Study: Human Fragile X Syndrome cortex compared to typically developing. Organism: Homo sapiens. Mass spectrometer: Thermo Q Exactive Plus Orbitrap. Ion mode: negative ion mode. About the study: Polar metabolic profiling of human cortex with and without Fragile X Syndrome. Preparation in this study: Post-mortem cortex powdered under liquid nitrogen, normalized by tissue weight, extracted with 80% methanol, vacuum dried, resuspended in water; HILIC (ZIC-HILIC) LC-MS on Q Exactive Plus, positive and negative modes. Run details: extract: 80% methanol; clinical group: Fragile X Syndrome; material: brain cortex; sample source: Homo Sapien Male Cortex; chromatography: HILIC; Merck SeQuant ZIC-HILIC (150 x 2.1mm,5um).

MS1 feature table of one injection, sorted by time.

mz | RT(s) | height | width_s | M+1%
143.107 | 178 | 2.5e5 | 10 | -
133.086 | 178 | 1.1e5 | 23 | -
621.545 | 178 | 6.9e4 | 7 | -
134.060 | 178 | 6.8e4 | 42 | -
192.049 | 179 | 1.3e5 | 55 | -
122.043 | 179 | 1.1e5 | 10 | -
110.999 | 179 | 5.7e4 | 187 | -
614.537 | 179 | 4.6e4 | 7 | -
621.294 | 179 | 4.2e4 | 7 | 84
245.093 | 182 | 1.0e5 | 33 | 16
179.053 | 182 | 7.8e4 | 43 | -
158.991 | 182 | 3.4e4 | 13 | -
265.119 | 183 | 5.0e4 | 39 | -
264.107 | 184 | 3.4e4 | 39 | -
107.035 | 185 | 2.6e5 | 6 | -
191.057 | 185 | 2.2e5 | 54 | -
132.056 | 185 | 1.5e5 | 7 | -
91.029 | 185 | 7.9e4 | 7 | -
131.035 | 185 | 5.3e4 | 7 | -
92.024 | 185 | 5.0e4 | 6 | -
121.050 | 185 | 4.4e4 | 6 | -
84.008 | 185 | 3.0e4 | 62 | -
275.104 | 186 | 6.6e4 | 35 | 23
88.039 | 187 | 3.5e5 | 6 | -
114.055 | 187 | 2.3e5 | 16 | -
170.081 | 187 | 7.2e4 | 52 | -
611.294 | 187 | 5.8e4 | 16 | -
125.034 | 187 | 5.6e4 | 39 | -
122.032 | 187 | 4.8e4 | 30 | -
203.001 | 187 | 3.9e4 | 16 | -
255.222 | 187 | 3.0e4 | 130 | -
611.043 | 188 | 7.3e4 | 17 | 45
145.048 | 188 | 4.8e4 | 29 | -
203.049 | 188 | 4.6e4 | 38 | -
126.091 | 190 | 4.1e4 | 64 | -
188.939 | 190 | 3.3e4 | 46 | -
381.150 | 190 | 3.1e4 | 64 | -
143.107 | 191 | 2.4e5 | 12 | -
143.070 | 191 | 6.4e4 | 182 | -
153.991 | 191 | 5.1e4 | 116 | -
604.035 | 191 | 4.3e4 | 16 | -
201.124 | 192 | 1.7e5 | 65 | -
260.023 | 192 | 1.5e5 | 17 | -
610.792 | 192 | 5.7e4 | 13 | 24
158.081 | 192 | 4.9e4 | 52 | -
204.913 | 192 | 3.2e4 | 67 | -
134.046 | 194 | 2.7e5 | 26 | 5
151.050 | 194 | 2.3e5 | 22 | 9
603.784 | 194 | 4.2e4 | 16 | -
74.023 | 195 | 9.8e4 | 81 | -
87.044 | 197 | 2.3e5 | 19 | -
73.028 | 197 | 1.1e5 | 26 | -
248.079 | 197 | 3.6e4 | 25 | -
206.046 | 197 | 3.6e4 | 46 | -
154.946 | 198 | 5.1e4 | 77 | -
106.040 | 200 | 3.1e5 | 6 | -
146.027 | 200 | 7.0e4 | 33 | -
186.113 | 201 | 4.9e4 | 103 | -
114.055 | 203 | 2.5e5 | 13 | -
90.008 | 203 | 1.7e5 | 35 | -
150.055 | 203 | 1.2e5 | 31 | -
145.050 | 203 | 6.5e4 | 6 | -
258.921 | 203 | 5.2e4 | 83 | -
174.076 | 203 | 3.1e4 | 6 | -
113.034 | 204 | 6.8e4 | 32 | -
198.954 | 204 | 5.6e4 | 120 | -
124.990 | 204 | 5.4e4 | 20 | -
279.135 | 204 | 3.6e4 | 55 | -
166.065 | 204 | 3.2e4 | 97 | -
221.093 | 206 | 6.5e4 | 42 | -
96.976 | 206 | 5.0e4 | 179 | -
179.037 | 207 | 3.0e4 | 35 | -
121.040 | 208 | 3.3e5 | 7 | -
128.034 | 208 | 2.4e5 | 28 | 5
107.035 | 210 | 2.9e5 | 6 | -
143.107 | 210 | 2.6e5 | 20 | -
83.024 | 210 | 2.5e5 | 6 | -
109.039 | 210 | 1.8e5 | 6 | -
132.056 | 210 | 1.7e5 | 6 | -
123.044 | 210 | 1.7e5 | 7 | -
145.051 | 210 | 1.3e5 | 6 | -
172.957 | 210 | 8.5e4 | 121 | -
157.051 | 210 | 8.5e4 | 6 | -
91.029 | 210 | 8.2e4 | 6 | -
120.056 | 210 | 7.4e4 | 6 | -
131.034 | 210 | 7.3e4 | 7 | -
121.051 | 210 | 7.1e4 | 4 | -
105.045 | 210 | 6.9e4 | 6 | -
148.051 | 210 | 6.4e4 | 6 | -
134.035 | 210 | 6.2e4 | 6 | -
110.035 | 210 | 5.3e4 | 10 | -
92.024 | 210 | 5.1e4 | 6 | -
133.050 | 210 | 4.6e4 | 12 | -
86.023 | 210 | 3.6e4 | 7 | -
152.045 | 210 | 3.3e4 | 17 | -
99.019 | 210 | 3.2e4 | 6 | -
114.055 | 211 | 3.2e5 | 13 | -
709.353 | 211 | 5.4e4 | 36 | -
231.135 | 213 | 2.1e5 | 65 | -
194.905 | 214 | 7.2e4 | 123 | -
